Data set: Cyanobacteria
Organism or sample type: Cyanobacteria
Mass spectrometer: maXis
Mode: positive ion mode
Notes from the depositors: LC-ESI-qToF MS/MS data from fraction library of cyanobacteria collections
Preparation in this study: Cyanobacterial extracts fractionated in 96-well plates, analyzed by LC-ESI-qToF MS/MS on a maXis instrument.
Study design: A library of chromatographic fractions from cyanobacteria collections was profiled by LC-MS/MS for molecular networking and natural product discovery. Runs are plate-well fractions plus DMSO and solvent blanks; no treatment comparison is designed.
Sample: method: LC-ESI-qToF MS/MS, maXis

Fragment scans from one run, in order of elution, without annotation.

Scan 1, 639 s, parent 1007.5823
158.9645|37
203.1124|35
219.1773|31
226.9503|51
301.1713|38
323.1646|38
336.1512|31
440.3629|53
474.9331|31
479.2586|34
522.5899|43
533.0424|32
589.4392|39
591.3749|37
595.4072|33
614.4583|38
661.3943|35
685.5248|32
936.1143|45
939.5958|1000
940.6009|542
940.7842|34
941.5929|276
942.5949|72
1003.0720|36
1007.5829|218

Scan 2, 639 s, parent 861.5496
301.0209|67
360.1915|57
415.1757|173
416.1792|72
439.5037|69
441.2964|1000
442.3015|321
471.2402|182
472.2481|96
527.3022|63
528.3078|122
563.2292|88
587.3777|64
591.3881|57
619.2926|101
637.2957|59
638.2886|70
693.3663|123
694.3568|99
728.7808|57
732.4316|64
749.4288|182
787.4952|59
796.7872|58
814.8763|59
844.5325|59
859.5419|324
861.5516|159

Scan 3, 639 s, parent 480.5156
162.9971|58
194.2176|46
206.0435|42
219.1780|58
220.1832|55
224.8771|43
228.2343|122
229.2466|49
243.2929|46
256.2619|180
257.2670|43
274.7061|50
292.1405|49
299.9308|56
317.1444|49
318.1502|46
337.1627|88
384.2504|55
395.1252|50
397.1454|48
417.2933|62
441.3001|185
442.3031|101
472.2305|54
477.2763|86
478.1566|43
478.3069|48
480.5153|1000

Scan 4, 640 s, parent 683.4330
109.1025|93
135.0025|104
184.8855|163
205.0816|87
226.9531|96
234.1504|83
251.0984|80
263.1400|93
292.1541|89
295.2101|108
297.8353|108
302.2065|89
326.1806|82
358.1944|89
388.8521|89
389.2996|80
396.2178|87
437.2278|82
497.3421|91
546.9444|108
551.8613|89
575.3379|119
586.5002|82
617.4367|93
665.4195|82
680.4172|104
681.5235|89
683.4336|1000

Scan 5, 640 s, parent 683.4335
158.9769|89
171.0602|78
176.0153|73
200.9482|99
209.0463|71
226.9550|76
233.0955|80
237.9611|85
252.8721|76
269.2019|73
284.2346|82
297.2958|76
325.1891|85
326.1732|75
376.1474|78
401.2529|75
404.2164|78
494.3561|75
497.3108|73
522.8126|85
539.3096|78
562.2420|76
578.2964|76
633.3180|75
679.5606|73
680.3921|89
681.4095|182
683.4341|1000

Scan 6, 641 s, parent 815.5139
142.9461|91
158.9664|97
173.1097|77
197.9660|80
216.8997|95
226.9487|141
240.2415|86
243.9451|88
283.0681|77
360.2651|77
362.9231|106
394.2946|90
441.2978|84
482.0902|80
490.1467|84
502.2272|77
524.8761|79
538.3163|84
553.9388|91
603.7305|102
647.3539|75
700.4034|77
749.5963|75
811.5688|79
812.5786|135
812.7014|77
813.5045|183
815.5087|1000

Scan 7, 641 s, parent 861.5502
158.9593|107
159.8967|74
163.1125|59
209.0405|61
226.9493|164
232.9102|68
252.8721|66
303.1239|57
316.1930|61
320.8649|62
356.1367|62
362.9264|61
386.8764|64
394.1800|62
439.5092|78
441.2969|1000
442.3013|307
443.3108|70
446.2375|59
471.2326|57
498.9098|62
566.7484|68
576.7324|57
617.6441|65
697.5095|60
751.4555|57
859.5392|459
861.5530|208

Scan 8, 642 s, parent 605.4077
103.1287|64
184.9123|64
197.0855|81
197.9826|84
207.0632|182
217.0988|63
225.0734|195
226.9519|103
233.1277|62
246.1039|71
262.9040|60
265.9613|108
269.8846|63
282.3122|62
306.9054|92
335.1917|64
493.2733|248
494.2816|84
524.4745|67
541.9747|67
570.3784|75
574.0442|75
584.5623|70
602.4353|114
602.7670|70
603.3626|115
603.4238|85
605.4019|1000

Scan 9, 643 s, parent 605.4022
103.9671|42
158.9603|35
179.0662|60
199.0904|39
200.9463|79
226.0782|39
226.9474|52
227.9464|39
232.1241|36
233.1379|44
265.9619|58
276.1161|38
282.3136|40
321.1353|40
362.9230|63
376.2399|37
381.1512|46
388.8556|39
404.9190|36
433.2538|46
493.2793|50
494.2824|52
545.3745|38
580.3608|37
587.4736|36
602.4412|44
603.3971|72
605.4033|1000

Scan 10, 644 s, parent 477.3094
101.9417|406
135.0024|604
149.0952|510
199.0455|458
205.1368|531
207.1456|448
226.9469|406
228.2285|1000
253.8766|417
256.2664|490
256.3112|479
257.2616|750
270.9829|448
279.2070|458
303.1237|396
326.3312|396
329.1741|396
337.1843|594
376.2437|427
433.3573|531
441.2901|406
441.7668|458
474.3099|500
475.1669|479
475.3044|469
475.3535|490
475.3964|438
477.3130|875

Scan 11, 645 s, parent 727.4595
148.9618|71
158.9720|61
199.0935|61
216.9057|68
226.9543|168
245.1062|101
294.9544|61
299.2075|71
307.2188|101
320.8629|85
353.1499|58
388.8499|65
422.8696|65
430.9045|64
438.3273|62
439.3195|69
469.9369|59
524.8309|65
542.9305|59
584.5019|59
593.8059|61
657.3658|84
660.8069|74
672.5854|64
685.6501|61
724.5138|62
725.5234|59
727.4579|1000

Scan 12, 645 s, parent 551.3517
109.1046|112
129.0006|84
139.0774|84
142.9390|78
144.0787|104
156.0770|78
178.0864|122
183.0769|74
226.9562|76
267.9562|76
304.9808|76
362.1643|110
370.2460|102
438.9275|100
469.9110|108
480.9813|88
482.2567|126
485.3648|78
503.2556|100
510.9807|98
511.2822|134
518.9929|98
530.4266|116
533.2585|86
541.3456|92
549.3163|90
549.5309|84
551.3523|1000

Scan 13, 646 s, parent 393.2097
122.9231|70
158.9613|134
187.0459|52
197.2051|67
207.1085|79
226.9529|97
254.8732|76
341.7904|64
390.2504|77
393.2089|1000

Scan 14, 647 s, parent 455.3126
153.1665|38
175.0160|37
180.1452|46
184.8885|47
209.0405|46
226.9560|34
227.1959|37
230.2027|46
249.9153|33
251.1218|43
252.8753|38
256.2699|33
289.0927|82
289.9063|34
315.1751|42
318.9102|33
320.8609|33
323.0070|36
365.0824|47
391.0961|33
411.2856|34
413.2576|39
452.4731|36
452.5187|46
453.2086|63
453.2976|25
453.3258|77
455.3157|1000

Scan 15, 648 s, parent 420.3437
114.1041|69
149.0229|118
150.0250|61
158.9543|64
183.0444|68
198.0836|72
216.9290|52
221.0582|68
226.9531|59
281.9040|58
289.0869|64
306.9161|55
360.3195|66
370.2610|51
420.3439|1000

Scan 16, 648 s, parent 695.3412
205.0835|94
226.9479|198
233.0803|84
251.0890|74
259.1357|84
309.2846|64
465.2198|65
492.2222|71
503.2386|300
504.2481|167
549.2896|302
550.2845|166
556.7482|76
565.2774|89
575.2586|117
593.2739|917
594.2782|519
595.2841|109
603.2661|97
625.3147|64
649.3368|85
661.2160|75
691.4385|219
692.4337|98
692.9178|69
693.2370|68
693.4715|178
695.3420|1000

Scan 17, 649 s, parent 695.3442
158.9636|102
216.9244|64
279.1606|65
309.2799|88
312.2212|60
403.2087|70
437.1859|61
469.9322|61
503.2398|226
504.2417|119
525.2957|72
526.4458|71
549.2847|220
550.2898|135
575.2709|102
593.2734|742
594.2758|367
595.2735|139
622.2953|62
649.3062|163
650.3034|61
680.7233|62
691.4411|85
691.7834|98
692.4404|127
693.2400|124
693.4634|115
695.3406|1000

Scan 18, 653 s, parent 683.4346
209.0376|43
226.9524|89
243.9450|53
252.2742|42
262.3171|61
265.1646|44
265.9518|47
279.2037|43
281.0891|44
295.2304|43
300.9861|57
320.8608|44
341.1134|57
360.0270|44
362.9333|43
407.2470|48
444.8636|52
455.3180|43
543.8205|45
566.8903|43
597.3314|58
613.3387|104
617.4312|62
641.4929|47
662.4804|45
681.4190|75
681.4648|53
683.4294|1000

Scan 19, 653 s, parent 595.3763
158.9662|283
184.8910|92
190.9254|72
226.9544|123
229.0987|70
252.8752|83
256.9648|62
257.1339|62
287.1375|64
317.1284|67
362.9124|92
388.8477|111
456.2910|72
469.2344|69
493.3214|94
525.3027|119
526.2877|86
537.3145|70
538.5932|66
547.3116|66
553.4633|139
564.8498|67
591.5957|75
592.3994|66
593.3555|320
593.4276|195
593.5119|102
595.3754|1000

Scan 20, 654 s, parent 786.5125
177.1129|89
217.1035|79
242.9218|111
245.1590|81
264.1805|84
265.9626|198
273.1743|140
295.1656|79
300.1592|150
301.1668|90
302.1476|76
318.0579|75
318.1719|237
346.1671|308
353.2956|118
420.2337|76
435.2947|78
446.7339|84
458.3087|79
502.8029|81
515.8944|100
567.8768|76
666.4743|92
677.5752|90
726.4821|254
727.4955|117
783.5323|83
786.5067|1000

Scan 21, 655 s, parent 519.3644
132.9844|59
141.1623|59
175.9599|55
176.0180|53
226.9471|66
237.1452|71
265.1648|55
268.3080|66
278.1172|59
295.1178|57
396.0593|55
408.2359|79
408.2641|62
409.2499|54
430.9291|52
441.2907|132
442.3154|167
455.3230|183
459.3063|59
460.5270|57
477.3069|88
485.2883|84
485.7856|148
516.5014|117
517.2123|52
517.3685|132
517.5153|121
519.3646|1000

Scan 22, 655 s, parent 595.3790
142.9604|74
148.1176|70
158.9671|69
179.1076|74
185.8990|72
217.1636|78
220.0946|80
226.9457|130
264.1235|117
265.9594|66
270.2709|64
281.1327|69
292.7293|67
294.9400|74
327.1733|99
362.9198|66
388.8418|77
441.3030|74
456.8485|75
482.7854|85
494.5586|66
496.5479|67
525.2892|97
553.4482|83
589.9708|66
592.5860|77
593.3647|166
595.3813|1000

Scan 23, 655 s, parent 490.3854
226.9490|75
242.2828|94
270.3172|101
287.1243|76
287.9275|80
288.1980|98
288.9246|76
297.1590|99
351.7038|84
352.7982|92
353.9094|105
377.2330|132
400.2848|96
407.8299|90
409.3707|80
413.2860|88
422.9922|78
444.9311|80
445.8636|76
451.3647|109
471.8067|88
483.8355|92
487.3215|182
487.3396|141
487.4979|80
487.7835|86
488.3111|80
490.3861|1000

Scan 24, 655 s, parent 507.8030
54.0630|322
152.0651|266
216.9252|301
226.9501|482
243.1218|308
256.2636|364
262.9075|266
266.3004|413
286.9557|294
305.9825|301
306.8937|273
308.8893|266
315.1541|350
330.3236|357
357.2457|259
390.8404|329
401.2371|329
437.2395|496
440.1415|308
441.3000|1000
442.3020|462
459.2153|944
463.2688|308
472.3342|273
492.5468|322
505.1365|280
505.3091|378
507.8054|748

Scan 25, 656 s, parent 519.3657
111.1221|24
123.1175|19
141.0892|22
226.9504|26
243.1721|20
250.8764|24
256.1201|18
304.2933|19
306.3138|21
311.9510|25
320.8829|18
331.9647|20
385.1761|18
389.8658|19
407.2408|52
421.2304|19
429.4890|19
453.2997|23
454.9878|18
455.3058|51
460.0238|22
485.2907|23
503.3010|26
516.5021|44
517.2238|24
517.3694|86
517.5071|21
519.3652|1000

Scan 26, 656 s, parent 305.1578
238.9142|25
303.0988|59
303.1231|48
303.1460|62
305.1574|1000

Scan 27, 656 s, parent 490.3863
187.1142|93
196.0556|80
216.0567|67
216.9256|67
224.2629|88
226.9474|93
242.2867|88
273.0990|77
307.1893|77
327.2494|86
347.1284|82
352.8922|103
408.3846|314
409.3825|125
410.3988|73
419.8061|77
423.0583|77
423.2548|73
471.7932|86
485.5845|78
487.2989|178
487.3627|116
487.9513|71
488.3264|78
488.3822|148
488.4289|77
488.4870|69
490.3880|1000

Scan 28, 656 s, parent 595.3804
129.9904|66
184.8930|99
199.0908|69
214.1244|68
230.1185|68
252.8757|120
259.0529|69
282.3090|69
321.8604|72
347.1729|75
348.1637|65
357.1108|63
362.9266|79
389.0567|65
414.1813|75
455.2808|63
484.1208|65
494.5725|75
525.2915|96
526.2878|142
547.2943|68
554.4646|106
555.4396|73
556.4534|72
592.2216|70
592.8757|65
593.3749|94
595.3807|1000

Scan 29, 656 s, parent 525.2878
164.9290|41
179.1478|41
226.9507|46
232.1306|44
238.2533|41
241.0848|55
252.8703|72
268.2693|43
268.3182|53
270.3218|59
307.0771|42
320.8673|50
321.8648|80
326.3356|44
388.8433|49
455.3177|65
480.5053|124
481.5201|88
488.4570|42
491.3027|45
509.7852|47
522.3904|65
522.4268|47
522.5960|1000
523.2323|49
523.3735|70
523.6006|492
525.2888|551

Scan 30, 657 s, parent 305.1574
53.0189|15
58.9771|30
65.0935|20
129.9994|17
158.9218|15
180.9850|24
194.9228|17
230.2119|27
256.9044|17
290.8867|19
302.3138|18
303.1073|26
303.1476|35
303.2301|20
305.1583|1000

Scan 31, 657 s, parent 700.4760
158.9679|141
165.0567|89
184.8882|109
226.9517|432
228.1383|123
228.9634|162
252.8849|109
256.1351|215
301.2247|92
311.2889|141
320.1531|323
333.2638|87
362.9266|294
416.2000|176
430.9124|446
484.3743|87
498.9032|124
528.3278|199
529.3295|143
566.8956|86
588.3510|103
640.4553|177
641.4518|193
697.4025|100
697.4460|86
697.4835|92
698.4486|110
700.4775|1000

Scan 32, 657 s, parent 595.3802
120.9955|76
155.0691|75
184.0989|81
184.8963|87
199.0962|73
226.9514|110
252.8807|87
254.2921|78
290.2455|72
294.9391|65
314.1938|73
320.8647|72
325.2431|70
326.9107|68
349.1853|73
362.9316|107
405.3539|68
419.8831|83
482.7549|68
525.2831|239
526.2870|92
529.3824|67
553.4495|129
554.2765|79
554.4435|70
592.3839|70
593.8737|75
595.3810|1000

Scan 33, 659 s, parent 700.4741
158.9648|127
219.0946|47
226.9516|220
228.1376|79
246.1485|54
256.1339|47
271.0739|51
274.1421|51
275.1465|50
292.1562|55
302.1418|56
362.9258|119
365.0176|47
430.9138|410
476.2147|56
484.3562|49
528.3302|107
529.3250|61
566.8840|119
567.8991|47
588.3430|49
640.4531|149
641.4596|107
697.4467|80
697.5388|54
698.4131|50
698.4634|44
700.4728|1000

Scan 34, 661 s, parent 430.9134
150.0448|37
158.9623|133
172.1007|46
178.1158|53
184.8831|102
215.0866|35
226.9518|1000
226.9834|80
227.2053|57
227.9556|64
228.9532|73
252.8821|65
296.9434|35
312.2921|35
320.8707|49
344.1498|36
345.0845|36
352.3242|42
357.2124|34
362.9281|34
363.3245|34
375.1953|36
393.2882|39
415.2535|45
429.1693|50
429.2451|65
429.2755|39
429.3198|212

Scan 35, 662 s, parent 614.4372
166.0915|97
173.1336|119
200.9514|91
226.9474|101
239.9582|106
242.9239|93
254.2988|101
268.9967|95
299.0976|101
309.3272|93
348.0263|108
355.0709|106
390.1993|196
392.1996|106
401.0025|99
409.1982|121
420.8955|101
441.3204|97
447.2563|99
480.3316|106
502.3113|125
503.3209|99
551.3011|110
578.3979|114
612.3444|99
612.4142|185
612.8863|108
614.4376|1000

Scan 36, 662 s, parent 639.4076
134.0885|63
158.9657|101
169.1889|59
200.9500|105
226.9546|112
262.1082|60
277.2490|64
283.2614|270
284.2746|120
289.2025|63
294.1480|61
294.9404|72
311.2962|111
368.7811|57
375.1992|64
393.2014|59
423.1811|61
434.1790|57
437.1867|60
452.2326|63
513.2737|59
570.3212|98
636.3916|101
637.3736|111
637.4322|108
637.4712|87
637.5234|131
639.4066|1000

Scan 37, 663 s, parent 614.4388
122.0950|42
159.2004|41
208.1466|42
209.0359|39
210.1210|42
221.0870|42
222.0836|52
223.0809|61
226.9532|95
239.0984|39
268.9978|40
281.0470|69
283.0514|40
340.0338|69
355.0678|81
356.0745|93
372.1746|46
390.1882|89
404.2685|39
437.2567|39
502.3105|224
503.3162|84
611.1849|76
611.4883|44
612.1787|120
612.3352|58
612.4269|41
614.4383|1000

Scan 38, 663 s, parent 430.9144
51.0279|52
129.9902|123
145.0238|56
149.0278|79
158.9632|86
167.0365|51
177.1095|70
182.8958|74
226.9493|1000
227.9553|72
228.9580|50
239.1539|62
259.0749|47
261.1292|56
265.9464|54
265.9691|70
279.0576|48
295.0459|68
295.1519|56
311.2900|47
312.2986|51
362.9283|79
383.2210|58
395.2437|62
397.7166|50
415.2559|96
429.2831|109
429.3223|126

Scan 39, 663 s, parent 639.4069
122.1013|55
158.9610|56
177.1287|60
200.0971|50
226.9511|101
267.1487|56
283.2622|169
284.2671|69
321.2818|52
363.9289|58
379.2186|51
401.9674|56
430.9160|50
432.9848|51
469.1905|53
501.8705|55
507.6969|73
510.3417|51
513.2728|58
528.2849|51
569.3138|73
636.4056|61
636.8943|53
637.3607|74
637.3959|76
637.4347|66
637.5142|158
639.4065|1000

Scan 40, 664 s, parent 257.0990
120.9888|61
175.1238|74
189.0845|63
190.9720|63
255.0827|51
255.1876|69
257.1005|1000

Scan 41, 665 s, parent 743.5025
122.1056|108
129.9889|119
138.1399|102
158.9191|106
172.2047|90
213.1581|90
226.9546|144
265.9657|223
270.9724|92
311.2570|198
320.8607|104
340.3455|110
399.2736|96
401.9426|102
430.9031|92
435.3150|96
445.2960|90
469.9254|90
571.4423|112
572.4336|98
573.3673|100
605.8951|123
615.4347|96
657.4584|183
657.5155|92
739.4515|140
741.4766|108
743.5054|1000

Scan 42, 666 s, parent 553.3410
441.2144|71
442.2162|67
497.2786|1000
498.2808|240
499.2817|59
551.3529|252
553.3472|45

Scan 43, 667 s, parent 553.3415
171.0628|31
173.9353|36
199.0943|32
225.2469|30
256.2664|33
282.3170|45
441.2171|90
465.2365|31
483.2572|41
497.2768|1000
498.2785|452
499.2793|69
542.4705|31
550.6205|83
551.3566|325
551.6242|57
551.8341|73

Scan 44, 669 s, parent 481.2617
152.1461|55
158.9670|50
209.0350|56
217.0505|60
217.1109|58
226.9472|47
242.2895|67
243.9360|60
251.0842|46
256.2591|53
256.3019|57
268.2951|51
275.1616|50
283.1822|55
293.1689|47
313.0484|48
313.1329|65
314.0841|56
331.1599|46
390.1562|53
441.2976|240
442.3072|86
462.5025|55
479.2526|45
479.3502|51
479.4134|50
479.5376|52
481.2611|1000

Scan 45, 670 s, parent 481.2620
149.0224|62
167.0313|75
171.0628|51
196.1305|51
201.0695|62
209.0319|65
215.0599|56
227.1929|58
228.2290|56
243.9544|59
256.2667|120
258.9724|52
271.1647|53
275.1085|72
317.0860|94
325.0778|76
351.2000|82
391.1905|59
441.2953|150
442.2942|128
443.3104|63
478.3241|46
478.4905|61
479.2409|127
479.2807|53
479.4064|56
481.2617|1000

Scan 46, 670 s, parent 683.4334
123.1526|63
199.1691|58
215.0891|56
226.9509|80
267.0218|56
268.9701|56
275.9311|58
281.0514|65
311.3180|56
328.9756|58
333.0965|66
367.1464|63
419.2264|89
461.2916|72
463.1401|94
477.2692|56
554.3605|59
555.3965|69
558.4072|96
566.8574|58
613.3428|96
613.4125|58
614.3357|85
619.3963|90
653.4599|65
681.4251|104
681.5172|82
683.4319|1000

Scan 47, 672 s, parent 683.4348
119.9010|62
147.1211|63
158.9636|49
173.0781|57
197.9714|56
209.0383|67
221.0757|57
226.9590|59
242.9325|51
287.1441|67
310.2756|51
341.0140|75
354.3546|51
371.1612|53
379.9122|63
414.7758|53
446.3212|54
481.2511|53
481.8975|60
598.4065|53
613.3381|197
614.3472|59
623.0367|50
677.2169|61
679.5978|50
681.4359|50
681.9301|76
683.4315|1000

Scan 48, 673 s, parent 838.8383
158.9651|167
165.0976|80
226.8482|73
226.9504|1000
227.9569|75
233.0410|79
265.9671|96
282.9410|72
292.2358|75
292.9746|72
312.2987|80
323.1643|133
361.1347|73
362.9249|265
401.9431|152
405.9431|94
430.9172|106
494.5675|73
498.9044|92
566.8904|302
605.9116|77
701.4050|141
702.8680|185
771.4888|131
773.5784|73
818.5279|77
836.5505|79
836.7043|91

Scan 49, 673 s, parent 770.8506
109.0983|127
122.8370|145
133.0648|110
134.0838|110
158.9639|222
218.1032|112
226.9512|1000
227.9557|110
265.9612|207
362.9239|252
400.3247|120
405.2738|137
430.9110|399
432.9270|130
457.3167|120
498.9006|469
498.9857|112
539.3561|115
545.3584|170
566.8921|304
571.4872|137
607.1687|122
634.8784|140
635.8904|187
701.4037|145
767.6957|115
768.1993|150
769.3140|135

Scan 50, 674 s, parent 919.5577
226.9573|503
227.9502|362
241.1062|282
262.1272|289
288.1336|295
309.0049|403
342.9652|309
362.9327|939
363.9276|289
416.4928|335
419.3531|342
430.9147|477
490.2660|342
492.4542|282
494.5897|383
503.2523|302
559.2450|282
651.3659|329
789.9925|429
848.6684|396
852.3455|342
862.4974|289
877.5668|289
901.5398|282
902.5498|436
916.6817|289
917.5764|369
919.5516|1000

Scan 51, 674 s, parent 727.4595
189.1286|67
192.1044|66
215.1856|75
226.9553|60
249.2144|61
264.2777|64
270.9815|62
311.2551|64
317.2032|61
320.8534|57
336.9290|57
349.1742|67
362.9308|57
401.0898|76
408.8918|67
420.8867|89
456.1981|59
516.3846|66
521.3901|57
524.8124|81
616.4235|59
657.3679|88
658.2669|60
685.4333|177
686.4323|120
724.4097|81
725.4965|73
727.4595|1000
